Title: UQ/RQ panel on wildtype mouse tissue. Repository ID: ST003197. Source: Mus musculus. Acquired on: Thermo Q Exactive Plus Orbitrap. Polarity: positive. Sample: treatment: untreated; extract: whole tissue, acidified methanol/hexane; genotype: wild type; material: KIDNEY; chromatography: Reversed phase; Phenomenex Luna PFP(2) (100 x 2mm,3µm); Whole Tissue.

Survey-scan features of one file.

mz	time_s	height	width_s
812.544	8	8.5e4	3
812.544	14	8.3e4	2
812.546	18	8.0e4	3
727.546	29	1.3e5	5
928.774	29	7.8e4	2
840.535	29	7.3e4	2
762.541	29	2.0e5	4
700.528	29	2.0e5	4
752.553	29	1.8e5	4
813.647	29	1.4e5	3
738.542	29	8.0e4	5
755.543	29	7.6e4	4
777.560	29	6.8e4	4
792.554	29	2.8e6	4
768.553	29	5.6e5	5
815.689	29	8.7e4	2
834.611	29	8.5e4	3
814.538	29	1.1e5	6
652.537	29	1.0e5	6
718.537	29	5.9e4	5
812.522	29	1.1e5	2
812.543	31	8.9e4	2
743.543	38	5.9e4	26
725.532	38	1.5e5	26
724.528	38	3.1e5	27
774.541	38	1.9e5	17
750.543	39	3.5e5	36
767.543	39	1.5e5	26
812.543	39	8.1e4	7
764.527	39	6.4e4	34
740.525	39	9.5e4	52
742.538	39	1.4e5	26
751.547	39	1.7e5	17
762.546	39	7.7e4	9
766.539	40	3.1e5	29
752.554	40	7.7e4	17
888.568	40	1.4e5	167
700.528	40	8.0e4	33
726.542	40	1.5e5	48
652.537	40	6.6e4	62
754.540	41	5.8e4	22
904.591	43	5.0e5	64
814.541	46	7.8e4	10
814.516	47	9.9e4	5
748.528	47	1.7e5	13
651.534	48	1.3e5	65
704.503	48	9.7e4	2
660.490	50	1.5e5	2
616.464	51	1.9e5	2
814.542	51	9.0e4	6
762.550	52	7.9e4	14
792.554	53	1.5e6	60
773.494	53	2.3e5	1
774.525	53	1.5e5	1
812.539	53	8.9e4	7
796.565	53	8.8e4	2
751.523	53	3.4e5	1
794.564	55	2.4e5	122
620.438	58	6.6e4	3
810.612	58	7.1e4	126
814.540	62	8.8e4	40
738.543	65	6.6e4	61
719.542	79	8.9e4	66
627.535	81	8.3e5	165
718.539	84	2.0e5	76
628.539	85	3.8e5	160
812.530	93	1.1e5	178
768.555	94	6.5e6	80
790.533	94	3.9e5	83
629.547	94	1.7e5	206
771.564	97	1.7e5	81
837.541	103	1.2e5	92
838.522	103	6.0e4	15
852.505	107	6.0e4	22
806.491	108	6.9e4	40
860.620	115	6.5e4	4
795.570	129	7.0e4	150
777.562	135	4.6e5	93
776.559	140	9.0e5	100
862.631	144	8.7e4	5
630.553	231	6.0e4	185
701.561	236	9.5e4	36
603.533	237	7.6e4	210
836.536	238	2.2e5	17
761.592	238	1.7e5	17
752.560	239	1.4e6	17
744.555	239	6.0e5	17
702.546	239	2.8e5	18
812.621	239	2.5e5	13
792.555	239	2.4e5	16
841.536	239	6.4e4	14
762.502	239	6.5e5	8
782.571	239	2.1e5	14
764.538	239	1.8e5	14
810.613	239	1.6e5	9
771.574	239	1.6e5	15
814.655	239	1.2e5	12
793.568	239	1.2e5	28
724.528	239	7.0e4	16
786.603	240	7.1e5	16
788.619	240	4.4e5	13
830.571	240	7.1e4	15
760.588	240	3.5e5	17
813.656	240	1.1e5	9
765.554	240	7.3e4	25
778.573	241	2.9e5	15
754.569	241	2.7e5	15
780.557	241	1.6e5	16
728.561	241	1.6e5	15
758.571	241	1.4e5	16
840.530	241	1.1e5	14
774.539	241	1.1e5	17
838.650	241	8.6e4	11
834.613	241	8.2e4	15
806.572	242	3.6e5	11
928.774	242	1.5e5	11
800.624	242	7.2e4	15
862.639	242	6.9e4	13
784.584	242	6.7e4	9
812.516	242	3.4e5	5
808.593	242	1.1e5	9
813.638	242	8.9e4	6
750.538	242	6.3e4	18
738.507	243	5.9e5	6
813.498	243	1.9e5	6
634.453	245	1.1e5	18
678.480	245	1.1e5	20
688.518	245	8.8e4	26
644.500	245	8.4e4	26
714.511	245	7.3e4	6
814.519	245	6.9e4	9
628.196	245	2.7e6	2
788.508	245	5.3e5	4
817.457	245	6.8e4	9
600.471	245	6.6e4	25
986.718	247	1.1e5	2
658.508	247	7.6e4	20
635.467	247	6.5e4	9
610.624	248	9.2e4	16
716.547	248	8.7e4	18
790.643	248	6.8e4	2
672.523	248	1.3e5	14
686.544	249	7.9e4	15
628.500	250	1.2e5	12
970.722	250	1.1e5	3
751.565	250	6.2e4	10
664.457	251	1.9e5	31
722.507	251	1.0e5	13
635.483	251	7.5e4	6
612.504	251	7.0e4	9
730.550	251	6.8e4	6
944.710	251	5.8e4	5
934.569	251	1.5e5	6
642.510	251	1.1e5	14
620.437	251	1.1e5	34
700.552	251	7.1e4	18
606.471	252	6.4e4	12
856.522	253	1.4e5	9
648.482	253	1.2e5	12
685.388	253	1.2e5	11
619.458	253	7.9e4	12
641.367	254	1.5e5	33
677.501	254	1.1e5	12
729.419	254	8.0e4	30
702.215	255	2.7e6	2
661.507	255	2.9e5	12
632.485	255	2.5e5	12
603.452	255	1.5e5	13
603.967	255	1.3e5	13
706.521	255	1.2e5	11
680.476	255	1.2e5	13
735.548	255	1.1e5	11
764.557	255	1.1e5	10
822.608	255	8.3e4	10
780.596	255	7.8e4	2
674.517	255	7.4e4	4
794.087	255	6.7e4	10
603.538	255	5.9e4	8
736.542	255	7.7e4	10
772.619	255	6.0e4	9
962.632	257	2.1e5	4
719.548	258	3.0e5	9
818.684	258	1.0e5	4
656.516	258	8.8e4	8
840.662	258	8.5e4	6
684.549	258	6.2e4	4
690.527	258	3.0e5	10
662.510	258	1.2e5	12
748.568	261	2.8e5	9
777.589	261	2.2e5	8
934.614	261	6.5e4	6
776.234	261	1.7e6	2
806.609	261	1.9e5	8
679.451	261	1.7e5	3
972.739	261	8.5e4	9
893.706	261	6.5e4	10
696.470	261	6.5e4	3
824.661	261	6.4e4	7
797.163	261	6.0e4	2
722.493	261	5.9e4	14
835.631	263	1.2e5	7
685.399	264	1.1e5	12
893.693	264	1.1e5	5
864.651	264	9.7e4	7
822.643	265	6.4e4	6
850.253	269	1.3e6	3
723.553	270	4.0e5	2
718.602	270	1.7e5	3
976.749	270	6.6e4	7
951.734	270	6.0e4	6
638.571	270	5.9e4	20
888.638	271	4.2e5	3
954.765	271	2.8e5	2
672.538	271	1.8e5	4
816.621	271	1.6e5	5
712.470	271	1.5e5	2
798.648	271	1.4e5	3
808.676	271	1.4e5	4
724.543	271	1.4e5	3
806.663	271	1.4e5	6
981.787	271	1.4e5	3
824.662	271	1.3e5	6
610.620	271	1.1e5	2
679.469	271	1.1e5	5
730.555	271	9.8e4	3
713.464	271	9.7e4	2
959.734	271	9.2e4	6
856.653	271	9.2e4	4
860.609	271	8.9e4	3
803.601	271	8.6e4	4
802.603	271	8.6e4	2
677.491	271	8.6e4	4
916.682	271	7.6e4	5
829.622	271	7.3e4	5
950.745	271	7.2e4	5
826.677	271	7.0e4	6
985.736	271	6.7e4	6
695.447	271	6.6e4	2
708.638	271	6.3e4	8
838.689	271	5.9e4	5
658.542	271	1.8e6	2
634.543	271	1.0e6	2
641.515	271	5.9e5	2
830.636	271	5.1e5	4
608.525	271	4.7e5	2
684.555	271	3.1e5	2
639.495	271	3.0e5	3
744.562	271	2.8e5	4
603.532	271	2.3e5	10
835.582	271	1.8e5	2
896.745	271	1.4e5	6
980.784	271	1.3e5	6
636.548	271	1.3e5	2
869.704	271	1.2e5	6
615.584	271	1.2e5	7
614.486	271	1.1e5	3
623.500	271	1.1e5	2
868.699	271	1.0e5	4
757.624	271	1.0e5	5
667.529	271	1.0e5	4
922.752	271	9.4e4	7
867.705	271	9.4e4	8
740.503	271	8.3e4	2
749.512	271	8.2e4	4
915.701	271	8.1e4	5
776.553	271	7.6e4	4
631.555	271	7.2e4	5
966.735	271	7.0e4	6
924.760	271	6.4e4	14
933.700	271	5.8e4	7
617.515	272	6.9e5	3
810.690	272	6.3e5	3
832.664	272	6.2e5	4
691.515	272	3.2e5	5
941.705	272	2.2e5	3
705.524	272	2.0e5	5
967.722	272	1.9e5	4
874.799	272	1.8e5	4
812.668	272	1.4e5	2
787.608	272	1.3e5	5
910.731	272	1.3e5	6
788.635	272	1.2e5	6
876.817	272	1.2e5	2
872.788	272	1.2e5	2
919.723	272	1.2e5	6
601.524	272	1.1e5	4
814.655	272	1.1e5	6
761.586	272	9.0e4	4
800.646	272	8.7e4	7
974.744	272	8.5e4	5
813.648	272	8.0e4	6
928.775	272	7.8e4	3
769.545	272	7.7e4	3
902.808	272	7.6e4	4
973.737	272	7.5e4	5
777.557	272	7.4e4	3
706.517	272	7.4e4	4
994.732	272	7.0e4	4
879.751	272	6.7e4	4
841.661	272	6.1e4	5
840.663	272	6.0e4	4
699.605	272	5.8e4	5
686.562	272	7.0e5	4
936.751	272	6.8e5	3
962.773	272	5.0e5	3
758.580	272	1.8e5	6
812.511	272	1.4e5	3
607.393	272	1.2e5	4
898.789	272	1.1e5	3
804.629	272	1.1e5	6
844.646	272	1.0e5	6
661.561	272	9.0e4	6
848.770	272	7.8e4	4
870.719	272	7.6e4	6
858.666	272	7.4e4	7
818.644	272	7.3e4	4
783.587	272	6.5e4	4
883.690	272	6.3e4	15
605.549	272	6.2e4	9
958.713	272	6.1e4	4
842.674	272	5.8e4	6
700.573	273	4.8e5	4
714.592	273	2.9e5	4
960.752	273	1.6e5	6
719.539	273	1.2e5	4
852.702	273	8.5e4	4
740.611	273	6.8e4	4
828.654	273	6.0e4	6
610.634	274	2.7e5	4
934.736	274	1.8e5	6
772.598	274	1.7e5	6
624.606	274	1.5e5	6
728.604	274	1.2e5	3
604.536	274	1.0e5	12
680.614	274	9.7e4	10
808.690	274	9.2e4	4
918.728	274	8.7e4	5
952.767	274	7.0e4	4
978.789	274	6.6e4	5
652.614	274	6.1e4	6
726.582	274	6.0e4	6
764.676	274	6.4e4	12
939.838	275	2.0e5	5
647.461	275	1.3e5	4
693.541	275	1.1e5	3
688.607	275	9.0e4	4
780.647	275	7.5e4	4
961.799	276	1.1e5	4
662.600	277	7.6e4	7
960.769	277	7.1e4	3
644.590	278	7.8e4	8
720.657	278	6.1e4	4
615.495	279	9.6e4	3
700.559	279	6.8e4	6
733.552	279	6.5e4	3
610.541	279	6.0e4	2
916.743	279	8.3e4	4
822.711	279	7.1e4	6
924.270	280	8.7e5	3
618.569	280	1.3e5	6
629.568	280	1.1e5	3
778.689	280	1.0e5	6
800.625	280	7.8e4	5
815.648	280	6.8e4	6
630.556	280	6.3e4	6
910.717	280	6.0e4	4
623.386	280	1.3e6	3
696.473	280	2.7e5	2
724.504	280	2.6e5	4
679.449	280	1.3e5	2
921.732	280	1.3e5	10
872.718	280	8.4e4	4
614.627	280	8.3e4	13
906.711	281	1.4e5	5
766.532	281	7.9e4	6
980.801	281	6.4e4	5
774.560	282	9.9e4	4
775.554	282	9.0e4	5
663.454	282	3.1e7	4
680.479	282	1.1e7	4
708.510	282	8.8e6	4
736.541	282	3.0e6	4
685.434	282	3.0e6	4
701.409	282	1.4e6	4
750.521	282	1.3e6	5
607.390	282	8.9e5	4
762.555	282	5.4e5	5
836.570	282	3.3e5	4
792.597	282	2.9e5	3
726.459	282	2.8e5	5
722.515	282	2.4e5	4
663.687	282	2.1e5	4
663.219	282	2.0e5	4
975.768	282	2.0e5	4
807.405	282	1.4e5	3
892.690	282	1.3e5	6
797.379	282	1.2e5	4
920.730	282	1.1e5	11
806.403	282	1.0e5	4
706.499	282	8.8e4	4
